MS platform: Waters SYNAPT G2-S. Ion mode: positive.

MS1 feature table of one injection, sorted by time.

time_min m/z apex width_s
5.01 135.993 2.9e2 52
5.09 181.087 2.0e3 28
5.09 299.201 1.7e3 20
5.09 409.184 1.5e3 20
5.09 209.940 1.1e3 129
5.09 271.206 1.1e3 13
5.09 253.194 9.3e2 16
5.09 159.957 8.4e2 149
5.09 266.916 3.4e2 40
5.09 178.123 1.9e2 28
5.15 218.928 1.3e3 132
5.15 407.168 9.3e2 20
5.15 235.170 8.6e2 24
5.15 505.240 7.6e2 20
5.15 209.928 5.9e2 136
5.15 131.951 5.7e2 177
5.15 247.893 4.3e2 59
5.15 102.014 4.1e2 89
5.15 143.960 2.1e2 31
5.23 407.130 2.0e3 20
5.23 112.957 1.5e3 92
5.23 126.972 1.4e3 181
5.23 250.900 1.3e3 96
5.23 117.936 1.1e3 164
5.23 196.913 4.8e2 44
5.23 287.918 4.7e2 36
5.23 149.907 4.6e2 140
5.23 191.070 4.5e2 24
5.23 197.907 3.6e2 36
5.23 110.976 2.7e2 28
5.23 177.902 2.2e2 31
5.28 133.066 1.8e3 28
5.28 151.923 1.7e3 72
5.28 263.107 1.6e3 15
5.28 519.124 1.2e3 12
5.28 233.078 1.1e3 28
5.28 144.993 7.9e2 177
5.28 288.217 7.7e2 20
5.28 141.959 6.2e2 117
5.28 345.177 4.6e2 28
5.28 107.050 4.0e2 15
5.28 192.931 3.8e2 71
5.28 166.933 2.7e2 36
5.28 115.040 2.0e2 23
5.34 229.123 1.7e3 20
5.34 123.081 1.3e3 24
5.34 425.144 1.1e3 28
5.34 175.075 1.1e3 20
5.34 158.962 9.2e2 149
5.34 114.972 7.8e2 104
5.34 213.924 4.4e2 48
5.34 124.957 4.0e2 129
5.34 309.177 3.4e2 31
5.42 239.060 2.1e3 28
5.42 210.034 1.1e3 36
5.42 473.199 5.1e2 36
5.42 116.952 2.3e2 51
5.42 165.922 1.8e2 40
5.48 407.131 1.9e3 8
5.48 237.935 6.2e2 84
5.48 179.919 4.4e2 31
5.48 269.080 4.0e2 31
5.56 192.949 1.3e3 96
5.56 137.097 1.2e3 52
5.56 343.133 9.5e2 31
5.56 181.934 8.7e2 165
5.56 168.102 4.6e2 40
5.56 187.127 4.3e2 76
5.56 331.210 3.8e2 23
5.56 173.133 3.4e2 64
5.61 188.939 3.4e2 109
5.69 130.051 2.0e3 15
5.69 208.944 1.7e3 92
5.69 345.189 1.3e3 33
5.69 453.176 1.1e3 23
5.69 373.147 9.2e2 20
5.75 414.271 7.6e2 25
5.75 415.156 4.3e2 35
5.81 180.103 1.5e3 61
5.81 409.182 1.4e3 65
5.81 261.109 5.0e2 37
5.89 209.133 2.1e3 22
5.89 185.133 2.1e3 20
5.89 165.071 1.9e3 28
5.89 365.193 1.9e3 28
5.89 229.158 1.8e3 17
5.89 356.243 1.8e3 12
5.89 203.107 1.7e3 25
5.89 247.133 1.2e3 57
5.89 239.128 7.8e2 20
5.89 214.987 7.1e2 33
5.95 293.173 2.0e3 54
5.95 201.128 1.8e3 49
5.95 269.137 1.5e3 33
5.95 236.168 1.2e3 28
5.95 205.087 1.2e3 32
6.03 427.157 1.5e3 29
6.03 499.216 1.4e3 29
6.03 217.159 1.3e3 20
6.03 309.132 1.2e3 42
6.09 551.282 2.0e3 20
6.09 247.095 1.8e3 41
6.09 433.148 1.4e3 24
6.17 522.238 1.6e3 29
6.17 161.061 1.6e3 29
6.17 414.180 1.5e3 29
6.17 371.169 8.1e2 20
6.23 187.149 2.0e3 20
6.23 381.190 2.0e3 37
6.23 107.086 1.7e3 79
6.23 119.086 1.7e3 66
6.23 429.172 1.6e3 33
6.23 303.157 1.5e3 54
6.23 483.149 1.1e3 40
6.23 135.081 1.1e3 62
6.23 239.163 1.0e3 29
6.23 121.066 8.9e2 74
6.28 195.139 2.1e3 24
6.28 167.107 2.1e3 24
6.28 177.128 1.7e3 36
6.28 221.154 1.7e3 66
6.28 109.102 1.6e3 66
6.28 393.225 1.1e3 70
6.28 527.246 9.6e2 34
6.28 155.087 7.4e2 24
6.28 397.258 6.3e2 32
6.36 361.200 2.0e3 37
6.36 486.282 1.6e3 20
6.36 322.199 1.6e3 24
6.36 263.126 1.5e3 32
6.36 213.164 1.3e3 41
6.36 203.144 1.2e3 44
6.36 427.193 1.2e3 29
6.36 259.133 1.1e3 77
6.36 315.121 9.8e2 41
6.36 325.199 9.3e2 49
6.36 305.174 8.8e2 42
6.42 172.977 2.0e3 36
6.42 283.152 1.9e3 20
6.42 279.158 1.8e3 57
6.42 401.214 1.8e3 33
6.42 305.187 1.7e3 41
6.42 349.198 1.5e3 29
6.42 382.259 1.3e3 25
6.42 319.150 8.3e2 44
6.42 487.254 7.8e2 29
6.42 141.019 7.4e2 25
6.50 335.221 1.9e3 49
6.50 481.204 1.9e3 37
6.50 319.153 1.7e3 29
6.50 337.163 1.7e3 49
6.50 205.123 1.4e3 49
6.50 147.081 1.4e3 49
6.50 163.113 1.4e3 37
6.50 241.195 1.3e3 37
6.50 173.097 1.1e3 44
6.50 231.138 9.9e2 69
6.50 438.181 9.8e2 42
6.50 171.117 9.7e2 89
6.50 187.112 9.4e2 62
6.50 211.149 9.1e2 36
6.50 273.184 8.0e2 29
6.50 201.957 7.6e2 57
6.50 199.149 7.1e2 24
6.50 333.168 6.8e2 50
6.50 379.175 5.9e2 45
6.56 277.217 1.8e3 41
6.56 247.169 1.6e3 40
6.56 261.147 1.6e3 36
6.56 299.236 1.5e3 20
6.56 316.158 1.5e3 29
6.56 367.211 1.2e3 37
6.56 425.179 1.2e3 32
6.56 249.149 1.1e3 44
6.56 395.240 1.0e3 45
6.56 335.185 9.8e2 41
6.56 391.208 9.5e2 57
6.56 351.180 6.9e2 62
6.56 191.144 6.1e2 32
6.64 245.154 2.0e3 20
6.64 289.142 1.5e3 32
6.64 473.177 1.5e3 17
6.64 263.164 1.4e3 42
6.64 233.154 1.3e3 97
6.64 353.248 1.2e3 24
6.64 339.179 1.1e3 57
6.64 371.258 1.1e3 50
6.64 333.205 8.4e2 45
6.64 227.180 5.7e2 40
6.70 219.138 2.0e3 57
6.70 303.121 2.0e3 29
6.70 429.209 1.5e3 15
6.70 299.199 1.4e3 37
6.70 553.262 1.3e3 24
6.70 207.175 1.3e3 33
6.70 289.179 1.3e3 29
6.70 173.133 1.3e3 77
6.70 275.201 9.0e2 40
6.70 307.153 8.2e2 74
6.70 165.128 5.7e2 32
